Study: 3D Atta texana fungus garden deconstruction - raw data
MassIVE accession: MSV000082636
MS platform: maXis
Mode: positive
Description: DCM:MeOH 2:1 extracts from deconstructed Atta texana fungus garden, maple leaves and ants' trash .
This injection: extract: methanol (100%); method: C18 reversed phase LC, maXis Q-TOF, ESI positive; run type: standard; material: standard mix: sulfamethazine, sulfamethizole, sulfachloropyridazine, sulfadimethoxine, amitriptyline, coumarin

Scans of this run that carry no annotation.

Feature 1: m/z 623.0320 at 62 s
TOP: 623.032,540.007
HIGH: 558.017,477.989
MID: 541.010,475.994,455.986,413.976,393.971,331.953

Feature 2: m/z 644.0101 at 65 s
TOP: 644.010
HIGH: 602.025
MID: 603.035,582.028,409.005,400.757,369.056,355.019,311.942,254.961

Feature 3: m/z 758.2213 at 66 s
TOP: 359.029,299.061,239.095
HIGH: 415.039,355.067,300.062,281.053,225.042,167.057
MID: 429.087

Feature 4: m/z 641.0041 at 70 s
TOP: 602.024
HIGH: 603.031
MID: 583.008,582.021,416.896,361.010,334.121,318.006,313.093,167.033

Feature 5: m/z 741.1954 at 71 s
TOP: 299.063
HIGH: 359.028,239.094,225.044,167.055
MID: 361.026,360.028,344.974,300.064,281.054

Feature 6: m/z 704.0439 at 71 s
TOP: 644.008
HIGH: 602.025
MID: 685.973,645.005,622.034,582.013,515.978,455.985,359.021,357.065

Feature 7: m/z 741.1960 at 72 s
TOP: 299.063
HIGH: 415.045,359.027,300.060,239.097,167.057
MID: 344.981,285.011,281.053,225.042

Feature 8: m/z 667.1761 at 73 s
TOP: 622.034
MID: 624.034,623.029,540.005,360.028,359.031,342.011,299.063,239.095,225.043

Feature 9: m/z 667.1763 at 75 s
TOP: 622.032
HIGH: 623.032,359.033
MID: 558.018,540.005,360.026,343.002,341.029,225.042,167.056

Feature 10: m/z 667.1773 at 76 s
TOP: 622.028
HIGH: 359.030
MID: 623.040,360.035,341.026,303.021,299.064,239.095,225.040
LOW: 285.010

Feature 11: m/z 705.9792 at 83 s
TOP: 644.012
HIGH: 705.980,645.012
MID: 685.981,677.984,647.013,622.046,603.026,602.022,582.015

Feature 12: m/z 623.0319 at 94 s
TOP: 623.033,540.007
HIGH: 558.018,477.990,475.994,393.970
MID: 541.009,455.987,415.974,413.976

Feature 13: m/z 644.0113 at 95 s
TOP: 644.009
HIGH: 602.021
MID: 604.042,583.013,582.019,565.260,505.209,373.959,340.953
LOW: 171.041

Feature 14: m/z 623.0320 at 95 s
TOP: 623.033,540.006
HIGH: 558.017,477.990,475.994,393.971
MID: 455.988,415.973,413.977,331.955

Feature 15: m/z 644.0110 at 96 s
TOP: 644.014
MID: 637.971,603.036,602.032,582.000,540.007,456.982,318.995,309.979,223.133

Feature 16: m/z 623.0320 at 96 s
TOP: 623.033,540.007
HIGH: 558.017,477.989
MID: 541.010,475.995,455.987,415.974,413.977,393.970

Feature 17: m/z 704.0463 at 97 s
TOP: 644.010
HIGH: 602.019
MID: 645.009,575.784,571.995,529.943,518.071,338.118,300.100,295.115

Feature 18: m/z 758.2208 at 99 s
TOP: 299.063
HIGH: 359.028,355.073,300.062,239.094,225.044,167.055
MID: 415.036,360.030,344.979

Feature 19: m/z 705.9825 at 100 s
TOP: 644.011
HIGH: 705.990
MID: 645.006,622.025,602.026,526.922,518.024,322.110,281.000,211.030

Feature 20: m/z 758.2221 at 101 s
TOP: 359.029,299.063
HIGH: 415.032,355.064,344.978,300.061,239.096,226.040,225.045,167.056

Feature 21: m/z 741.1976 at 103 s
TOP: 359.030,299.062,167.055
HIGH: 344.977,301.057,300.060,239.094,225.042
MID: 622.036,342.995

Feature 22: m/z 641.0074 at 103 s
TOP: 602.025
HIGH: 603.026
MID: 542.005,454.009,412.967,411.842,359.002,324.915

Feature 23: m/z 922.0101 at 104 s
TOP: 922.016
MID: 868.385,804.831,659.007,644.006,592.059,303.128,297.126,266.887,213.046

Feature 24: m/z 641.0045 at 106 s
TOP: 602.022
HIGH: 603.022,597.102,396.861,383.269,368.960,363.172,247.998,207.108,188.014

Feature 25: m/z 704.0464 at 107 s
TOP: 644.009
MID: 685.980,645.009,602.029,582.034,582.004,491.947,459.906,450.922,356.069

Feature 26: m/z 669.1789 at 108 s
TOP: 622.033
MID: 623.034,602.031,540.009,361.029,360.032,359.023,286.008,239.097,167.054

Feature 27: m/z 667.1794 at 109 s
TOP: 622.029
HIGH: 623.026,359.024
MID: 602.037,558.015,540.004,418.992,360.034,239.097,225.046

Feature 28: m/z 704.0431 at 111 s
TOP: 644.008
MID: 677.994,665.961,645.014,622.027,602.033,582.027,361.049,356.070,110.112

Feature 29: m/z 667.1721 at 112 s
TOP: 622.032
HIGH: 359.025
MID: 624.043,623.032,558.019,539.997,430.103,360.025,341.022,299.063

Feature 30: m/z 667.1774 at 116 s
TOP: 622.026
HIGH: 359.029
MID: 623.029,540.006,343.003,299.057,285.026,239.093,225.042,167.054

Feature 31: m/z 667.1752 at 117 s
TOP: 622.030
HIGH: 359.030
MID: 623.034,540.000,362.037,360.029,285.008,225.040,216.001,167.056

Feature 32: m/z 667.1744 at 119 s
TOP: 622.031
MID: 623.035,360.026,359.030,343.004,285.007,167.052
LOW: 299.061,239.094,225.033

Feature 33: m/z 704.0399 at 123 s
TOP: 644.014
HIGH: 602.025
MID: 645.019,635.875,603.023,331.961,299.062,268.925
LOW: 429.104,371.853

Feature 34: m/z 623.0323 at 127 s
TOP: 623.033,540.007
HIGH: 558.017,477.990,475.995,455.988,393.972
MID: 415.973,413.977,331.955

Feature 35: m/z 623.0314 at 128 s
TOP: 623.032,540.006
HIGH: 558.018,477.990,475.993,455.988,393.972
MID: 541.009,415.972,413.977

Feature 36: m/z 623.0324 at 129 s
TOP: 623.032,540.006
HIGH: 558.018,477.991,475.993
MID: 541.008,455.986,415.973,413.977,393.970

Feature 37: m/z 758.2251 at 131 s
TOP: 359.030,299.063,225.043,167.057
HIGH: 415.039,356.067,355.062,301.058,239.095
MID: 240.096

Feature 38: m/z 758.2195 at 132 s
TOP: 359.029,299.059,239.093
HIGH: 415.036,360.027,355.070,301.058,281.049,225.045,167.053

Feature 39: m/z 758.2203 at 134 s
TOP: 359.029,299.060
HIGH: 355.068,300.060,239.092,225.041,167.054
MID: 429.087,415.035,281.050

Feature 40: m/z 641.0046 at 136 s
TOP: 602.026
HIGH: 603.020
MID: 640.997,471.066,448.997,448.713,394.992,365.127,270.970,193.016

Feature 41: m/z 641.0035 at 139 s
TOP: 602.015
HIGH: 603.034,582.007
MID: 601.872,562.013,517.959,484.804,438.965,393.985,360.199

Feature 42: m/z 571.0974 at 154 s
TOP: 301.073
MID: 302.075,293.014
LOW: 303.069,226.025

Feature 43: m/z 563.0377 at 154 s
TOP: 293.014
MID: 363.008,344.997,311.026,295.011,294.016,279.090,271.034,156.010
LOW: 204.044

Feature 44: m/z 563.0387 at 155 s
TOP: 293.014
MID: 363.011,345.001,295.012,294.017,271.031,156.011
LOW: 364.009,311.025,308.978

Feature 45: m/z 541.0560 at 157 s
TOP: 156.012
HIGH: 271.032
MID: 273.028,272.035,157.013,108.045
LOW: 158.007

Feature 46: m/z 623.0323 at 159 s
TOP: 623.032,540.007
HIGH: 558.017,477.990,475.995,455.989,393.971
MID: 415.973,413.978,331.954

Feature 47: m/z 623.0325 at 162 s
TOP: 623.033,540.007
HIGH: 558.017,477.989,475.994,393.971
MID: 541.008,455.988,415.974,413.978

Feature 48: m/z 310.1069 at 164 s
TOP: 238.087
HIGH: 310.105,282.077
MID: 283.075,239.089,210.090,210.053
LOW: 284.087,182.057

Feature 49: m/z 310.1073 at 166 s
TOP: 282.077,238.086
HIGH: 310.108,210.091,210.056
MID: 283.079,239.091,182.060
LOW: 211.093,211.057

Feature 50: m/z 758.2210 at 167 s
TOP: 299.060
HIGH: 415.036,360.033,359.031,355.067,300.060,281.050,239.098,225.044,167.053

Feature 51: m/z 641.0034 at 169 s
TOP: 602.026
HIGH: 603.026
MID: 622.039,582.002,457.236,445.005,443.860,427.062,393.974,227.107

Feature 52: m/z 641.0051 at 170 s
TOP: 602.019
HIGH: 603.033
MID: 538.004,518.017,359.242,353.120,339.171,313.995,285.016,222.006

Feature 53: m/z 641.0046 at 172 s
TOP: 602.023
HIGH: 472.241,226.117
MID: 582.039,482.950,473.235,429.220,302.941,275.051,101.071

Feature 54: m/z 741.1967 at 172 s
TOP: 299.062
HIGH: 359.029,239.097,167.055
MID: 622.033,415.040,344.978,301.065,300.065,225.041

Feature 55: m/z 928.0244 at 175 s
TOP: 626.991,624.987,307.001
HIGH: 644.012,628.989,627.993,606.978,376.999,309.000
MID: 308.001

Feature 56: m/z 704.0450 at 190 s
TOP: 644.005
HIGH: 602.022
MID: 645.010,623.038,622.029,562.012,385.159,379.991,240.030,221.073

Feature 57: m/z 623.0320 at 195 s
TOP: 623.037,540.009
HIGH: 558.020,477.992,475.996,393.972
MID: 455.989,415.974,413.979,331.955

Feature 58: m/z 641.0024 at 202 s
TOP: 602.026
HIGH: 603.030
MID: 581.070,539.990,496.981,482.920,319.198,229.132,226.116,223.106

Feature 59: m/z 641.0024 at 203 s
TOP: 602.026
HIGH: 603.022
MID: 641.009,607.174,456.010,321.834,285.008,237.083,221.077,144.009

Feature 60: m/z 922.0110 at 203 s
TOP: 922.010
MID: 786.595,713.940,707.136,522.864,241.136,239.116,223.102,219.061,181.131

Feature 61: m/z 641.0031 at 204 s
TOP: 602.019
MID: 622.015,603.034,582.018,540.012,446.998,413.039,345.169,211.969,195.064

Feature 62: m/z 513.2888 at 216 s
TOP: 245.112
HIGH: 455.267,342.181,171.149
MID: 472.287,456.270,427.263,217.134,209.091,195.113

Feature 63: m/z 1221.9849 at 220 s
TOP: 333.062
HIGH: 1221.978,334.065,311.083
MID: 1159.310,1149.084,975.552,681.088,356.067,335.067

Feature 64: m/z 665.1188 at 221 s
TOP: 355.045
MID: 622.029,385.047,359.027,356.048,311.079
LOW: 657.994,373.058,352.018,193.079

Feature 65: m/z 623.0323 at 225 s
TOP: 623.032,540.006
HIGH: 558.016,477.988,475.993,455.986,393.970
MID: 415.971,413.976,331.954

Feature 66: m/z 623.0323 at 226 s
TOP: 623.032,540.006
HIGH: 558.017,477.989,475.994,393.971
MID: 455.988,415.972,413.977,331.954

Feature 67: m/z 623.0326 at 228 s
TOP: 623.032,540.006
HIGH: 558.016,477.990,475.993,455.987,393.970
MID: 415.970,413.977,331.955

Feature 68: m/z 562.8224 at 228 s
TOP: 344.180,342.181,229.115,227.102,199.109,171.148
HIGH: 472.289,456.267,455.266,245.133

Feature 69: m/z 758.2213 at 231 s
TOP: 299.062
HIGH: 429.089,415.040,360.028,359.028,300.066,239.097,225.046,167.054
MID: 503.105

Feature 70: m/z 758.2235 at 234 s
TOP: 299.062,167.056
HIGH: 359.032,355.071,300.063,239.093,225.044
MID: 429.087,301.061,140.068

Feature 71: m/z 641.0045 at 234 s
TOP: 602.023
HIGH: 640.997,603.044,582.011,558.011,538.019,521.988,415.042,361.211,267.059

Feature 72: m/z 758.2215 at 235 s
TOP: 359.028,299.063
HIGH: 415.037,355.068,239.095,225.041,167.053
MID: 417.029,356.073,240.093

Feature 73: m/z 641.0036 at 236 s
TOP: 602.023
HIGH: 603.026
MID: 618.976,609.211,448.996,359.107,283.184,227.103,209.084,191.028

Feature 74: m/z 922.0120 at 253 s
TOP: 922.011
MID: 819.975,817.835,696.794,644.014,640.998,622.028,504.054,321.017,227.155

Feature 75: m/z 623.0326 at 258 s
TOP: 623.032,540.006
HIGH: 558.018,477.990,475.994,393.970
MID: 541.008,455.987,415.973,413.976

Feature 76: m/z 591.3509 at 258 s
TOP: 278.190
HIGH: 279.193,233.132
LOW: 234.134

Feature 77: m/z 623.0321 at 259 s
TOP: 623.033,540.007
HIGH: 558.017,477.989,393.971
MID: 541.012,475.994,455.987,415.972,413.978

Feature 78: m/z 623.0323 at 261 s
TOP: 623.031,540.006
HIGH: 558.017,477.988,475.994,455.987,393.971
MID: 415.973,413.977,331.954

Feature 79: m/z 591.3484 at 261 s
TOP: 278.189
HIGH: 279.193,233.135
MID: 280.199,191.087,117.069
LOW: 352.061,212.987,165.092,105.072

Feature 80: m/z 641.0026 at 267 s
TOP: 602.023
HIGH: 603.035
MID: 538.023,440.173,440.035,419.924,332.921,316.963,255.005,101.060

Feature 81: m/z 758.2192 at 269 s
TOP: 359.028,299.062
HIGH: 429.088,415.034,360.029,355.074,300.063,239.093,225.044,167.058

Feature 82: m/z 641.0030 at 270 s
TOP: 602.027
HIGH: 640.999,540.010,456.837,442.163,428.929,134.015
MID: 624.026,239.022,194.985

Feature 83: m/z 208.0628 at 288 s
TOP: 184.115
MID: 196.109,179.044,155.083,154.084,153.088,150.120,123.080,113.963,105.039

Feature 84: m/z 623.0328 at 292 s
TOP: 623.032,540.006
HIGH: 558.017,477.988,475.994,393.970
MID: 455.988,415.972,413.976,331.955

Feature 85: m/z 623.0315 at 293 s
TOP: 623.032,540.007
HIGH: 558.017,477.990,475.995,393.972
MID: 455.989,415.974,413.978,331.955

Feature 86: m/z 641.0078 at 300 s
TOP: 602.027
HIGH: 622.033,603.024,427.194,393.661,383.183,363.242,325.071,249.996,148.124

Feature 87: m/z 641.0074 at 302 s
TOP: 602.016
HIGH: 603.020
MID: 562.010,508.154,444.163,412.867,381.161,360.415,337.100,187.104

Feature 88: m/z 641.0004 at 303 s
TOP: 641.004,602.026
HIGH: 625.112,172.886
MID: 622.053,419.000,293.139,290.173,269.121,176.070

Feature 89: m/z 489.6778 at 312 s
TOP: 342.117
HIGH: 333.112,328.101
MID: 489.678,343.120,319.095,314.086,268.096
LOW: 334.111

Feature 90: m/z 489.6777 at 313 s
TOP: 342.117
HIGH: 333.112,328.102
MID: 489.678,343.120,319.097,314.088,268.097
LOW: 354.128,334.111

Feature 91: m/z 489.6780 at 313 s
TOP: 342.117
HIGH: 333.113,328.102,286.107,268.097
MID: 388.105,343.121,334.098,319.095,314.087

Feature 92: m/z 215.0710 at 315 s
TOP: 212.105,181.085,165.087,137.103,123.079,107.084,104.015

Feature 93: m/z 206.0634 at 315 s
TOP: 177.076,164.069,161.081,137.964,120.056,119.087,117.073,105.034

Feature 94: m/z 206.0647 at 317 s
TOP: 186.020,168.069,156.080,152.078,148.088,143.086,108.069

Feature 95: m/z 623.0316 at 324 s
TOP: 623.034,540.007
HIGH: 558.018,477.990,475.994,393.972
MID: 455.988,415.973,413.977,331.955

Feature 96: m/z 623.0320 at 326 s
TOP: 623.032,540.006
HIGH: 558.016,477.989,475.993,393.971
MID: 541.009,455.988,415.973,413.977

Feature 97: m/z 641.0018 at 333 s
TOP: 602.032
HIGH: 579.946,559.112,490.998,370.096,365.009,291.987,285.138,261.108

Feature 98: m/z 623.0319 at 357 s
TOP: 623.033,540.007
HIGH: 558.017,477.990,475.994,393.970
MID: 541.010,455.987,415.973,413.977

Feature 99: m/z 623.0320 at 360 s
TOP: 623.032,540.005
HIGH: 558.016,477.989,475.993,393.970
MID: 541.008,455.987,415.972,413.977

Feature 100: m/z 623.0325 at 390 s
TOP: 623.031,540.006
HIGH: 558.016,477.989,475.993,455.988,393.970
MID: 541.009,415.974,413.977
